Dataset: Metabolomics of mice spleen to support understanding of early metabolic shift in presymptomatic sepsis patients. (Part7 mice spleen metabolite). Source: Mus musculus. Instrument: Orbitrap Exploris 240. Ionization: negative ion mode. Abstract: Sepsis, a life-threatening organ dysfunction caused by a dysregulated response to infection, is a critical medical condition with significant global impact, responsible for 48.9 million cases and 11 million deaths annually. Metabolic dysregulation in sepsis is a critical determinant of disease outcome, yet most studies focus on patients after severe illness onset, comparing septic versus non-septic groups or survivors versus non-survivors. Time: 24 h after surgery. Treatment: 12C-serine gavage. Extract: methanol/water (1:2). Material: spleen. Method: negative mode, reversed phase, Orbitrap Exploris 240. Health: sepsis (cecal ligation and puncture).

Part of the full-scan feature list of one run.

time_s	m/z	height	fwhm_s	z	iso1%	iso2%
603	299.096	6.3e4	3	-	-	-
603	318.070	6.0e4	4	-	-	-
604	622.707	5.4e4	181	-	-	-
605	349.867	5.6e4	8	-	-	-
607	219.951	1.2e5	16	-	-	-
609	212.921	5.2e4	47	-	-	-
609	294.954	5.4e4	207	-	-	-
611	223.901	1.3e5	22	-	-	-
615	381.232	4.2e5	5	1	19	-
616	201.867	5.6e4	30	-	-	-
620	102.934	7.7e4	11	-	-	-
627	425.258	2.6e5	5	-	-	-
633	175.962	6.3e4	29	-	-	-
633	754.740	5.3e4	28	-	-	-
635	89.941	5.0e4	8	-	-	-
636	469.284	1.7e5	5	1	30	-
636	219.951	1.2e5	23	-	-	-
642	223.902	1.3e5	24	-	-	-
642	513.311	9.2e4	5	-	-	-
645	458.862	5.4e4	108	-	-	-
646	225.798	5.1e4	16	-	-	-
648	321.211	8.1e4	5	-	-	-
648	219.951	1.2e5	10	-	-	-
649	123.902	2.5e5	197	-	-	-
650	557.337	7.0e4	4	-	-	-
650	210.867	5.0e4	97	-	-	-
655	402.867	4.9e4	134	-	-	-
655	223.902	1.4e5	12	-	-	-
656	219.951	1.3e5	6	-	-	-
659	219.951	1.1e5	6	-	-	-
661	223.901	1.2e5	7	-	-	-
665	219.845	5.3e4	71	-	-	-
666	175.961	5.7e4	13	-	-	-
667	544.819	5.1e4	20	-	-	-
669	219.951	1.2e5	28	-	-	-
670	738.767	5.5e4	62	-	-	-
671	397.139	5.3e4	48	-	-	-
671	250.884	5.0e4	15	-	-	-
672	223.901	1.4e5	23	-	-	-
675	102.934	8.5e4	79	-	-	-
676	200.859	1.5e5	3	-	-	-
676	183.856	1.2e5	3	-	-	-
676	259.872	5.4e4	53	-	-	-
676	165.894	5.2e4	30	-	-	-
676	120.908	5.0e4	12	-	-	-
678	212.921	5.4e4	26	-	-	-
683	390.873	5.1e4	71	-	-	-
684	191.932	5.1e4	37	-	-	-
686	134.895	1.7e5	8	1	18	-
687	223.902	1.3e5	9	-	-	-
694	219.951	9.7e4	7	-	-	-
696	223.901	1.3e5	5	-	-	-
698	219.951	1.0e5	7	-	-	-
701	223.902	1.4e5	14	-	-	-
705	680.058	1.3e5	5	1	49	37
705	670.029	8.2e4	6	1	51	71
706	219.951	1.2e5	9	-	-	-
707	212.921	7.1e4	7	-	-	-
709	793.691	4.9e4	53	-	-	-
711	131.935	5.0e4	14	-	-	-
712	219.951	9.7e4	3	-	-	-
715	176.949	5.2e4	74	-	-	-
717	225.799	5.8e4	22	-	-	-
717	384.874	5.0e4	30	-	-	-
718	219.951	1.3e5	9	-	-	-
722	223.901	1.3e5	16	-	-	-
722	209.923	9.6e4	39	-	-	-
722	356.130	5.1e4	3	-	-	-
724	624.755	5.1e4	63	-	-	-
724	209.919	5.0e4	7	-	-	-
724	210.867	4.9e4	63	-	-	-
725	747.692	6.2e4	16	-	-	-
726	284.878	5.4e4	22	-	-	-
726	260.917	5.0e4	21	-	-	-
732	462.878	8.2e4	32	-	-	-
736	142.929	5.2e4	14	-	-	-
737	219.951	1.3e5	22	-	-	-
737	102.934	7.6e4	13	-	-	-
738	175.962	6.6e4	54	-	-	-
738	304.915	5.2e4	5	-	-	-
744	222.950	1.2e5	203	-	-	-
744	464.163	6.4e4	9	-	-	-
744	102.934	9.0e4	30	-	-	-
744	474.193	8.6e4	11	-	-	-
745	104.929	5.0e4	95	-	-	-
746	219.951	1.1e5	3	-	-	-
750	219.951	1.3e5	6	-	-	-
753	576.863	5.0e4	65	-	-	-
755	754.739	5.0e4	23	-	-	-
757	219.951	1.3e5	11	-	-	-
757	197.924	5.2e4	10	-	-	-
757	223.902	1.4e5	65	-	-	-
761	284.878	5.7e4	12	-	-	-
761	610.810	5.7e4	15	-	-	-
762	191.932	5.3e4	69	-	-	-
764	573.789	4.9e4	259	-	-	-
765	349.903	5.2e4	65	-	-	-
767	165.894	5.1e4	25	-	-	-
767	175.961	6.2e4	17	-	-	-
767	212.921	5.7e4	28	-	-	-
772	304.909	1.0e5	16	-	-	-
773	619.767	5.0e4	16	-	-	-
774	102.934	9.7e4	8	-	-	-
777	200.859	1.7e5	3	-	-	-
777	225.799	6.1e4	23	-	-	-
777	385.163	5.3e4	30	-	-	-
777	219.951	1.3e5	19	-	-	-
780	474.193	8.2e4	9	1	38	-
780	477.141	6.0e4	7	-	-	-
780	175.961	5.6e4	13	-	-	-
781	454.135	1.9e5	7	1	22	70
781	464.164	1.7e5	6	1	28	29
781	219.951	1.2e5	35	-	-	-
781	259.872	6.7e4	11	-	-	-
786	312.836	1.1e5	3	-	-	-
786	199.851	5.7e4	52	-	-	-
788	209.923	8.0e4	63	-	-	-
789	235.827	4.9e4	19	-	-	-
794	462.878	7.9e4	27	-	-	-
794	598.854	5.1e4	49	-	-	-
796	222.841	6.1e4	9	-	-	-
796	251.915	5.6e4	19	-	-	-
796	284.878	5.2e4	53	-	-	-
797	175.962	8.4e4	22	-	-	-
798	223.902	1.4e5	11	-	-	-
798	212.921	6.3e4	13	-	-	-
801	223.901	1.4e5	10	-	-	-
801	102.934	8.5e4	24	-	-	-
801	225.798	5.6e4	12	-	-	-
801	142.929	5.3e4	40	-	-	-
802	304.915	5.5e4	6	-	-	-
813	102.934	8.7e4	12	-	-	-
813	191.932	5.2e4	28	-	-	-
817	259.872	5.9e4	49	-	-	-
817	165.894	5.4e4	57	-	-	-
817	102.934	8.8e4	20	-	-	-
821	225.799	6.3e4	9	-	-	-
827	673.742	5.8e4	36	-	-	-
827	793.691	4.9e4	99	-	-	-
832	754.740	5.2e4	51	-	-	-
833	151.884	5.1e4	39	-	-	-
833	524.776	5.0e4	55	-	-	-
837	219.951	1.3e5	34	-	-	-
842	304.915	5.0e4	5	-	-	-
844	223.902	1.6e5	43	-	-	-
844	462.878	7.6e4	21	-	-	-
846	223.902	1.3e5	6	-	-	-
846	219.951	1.2e5	5	-	-	-
847	263.866	4.9e4	30	-	-	-
850	219.951	1.4e5	11	-	-	-
851	222.841	5.4e4	9	-	-	-
851	225.799	5.3e4	11	-	-	-
851	199.851	5.1e4	59	-	-	-
855	175.962	6.4e4	43	-	-	-
856	304.915	5.2e4	15	-	-	-
860	219.951	1.3e5	25	-	-	-
863	456.132	1.1e5	13	-	-	-
863	575.125	5.1e4	15	-	-	-
863	414.196	4.9e4	13	-	-	-
864	464.164	2.2e5	14	-	-	-
864	440.156	5.8e4	12	-	-	-
865	460.213	1.7e5	13	-	-	-
865	450.184	1.5e5	13	-	-	-
865	470.198	8.5e4	11	-	-	-
865	487.170	8.0e4	14	-	-	-
865	633.167	7.1e4	9	-	-	-
865	712.459	6.3e4	7	-	-	-
865	212.921	6.2e4	52	-	-	-
866	223.902	1.4e5	22	-	-	-
866	473.191	8.2e4	11	-	-	-
866	465.166	5.3e4	13	-	-	-
867	474.193	3.5e5	13	1	30	-
867	425.170	2.4e5	13	1	34	-
867	383.190	2.0e5	10	1	24	-
867	402.164	1.6e5	13	1	32	41
867	454.135	1.5e5	14	-	-	-
867	466.161	8.9e4	12	-	-	-
867	444.106	7.9e4	13	-	-	-
867	446.103	7.0e4	16	-	-	-
867	445.239	6.8e4	15	-	-	-
867	452.181	5.8e4	12	-	-	-
867	472.197	5.5e4	7	-	-	-
867	410.198	5.0e4	11	-	-	-
867	225.799	5.0e4	7	-	-	-
872	175.961	6.2e4	14	-	-	-
875	212.921	5.6e4	18	-	-	-
877	191.932	5.2e4	23	-	-	-
879	223.901	1.6e5	13	-	-	-
881	304.915	5.5e4	4	-	-	-
887	222.841	6.1e4	24	-	-	-
888	223.901	1.2e5	6	-	-	-
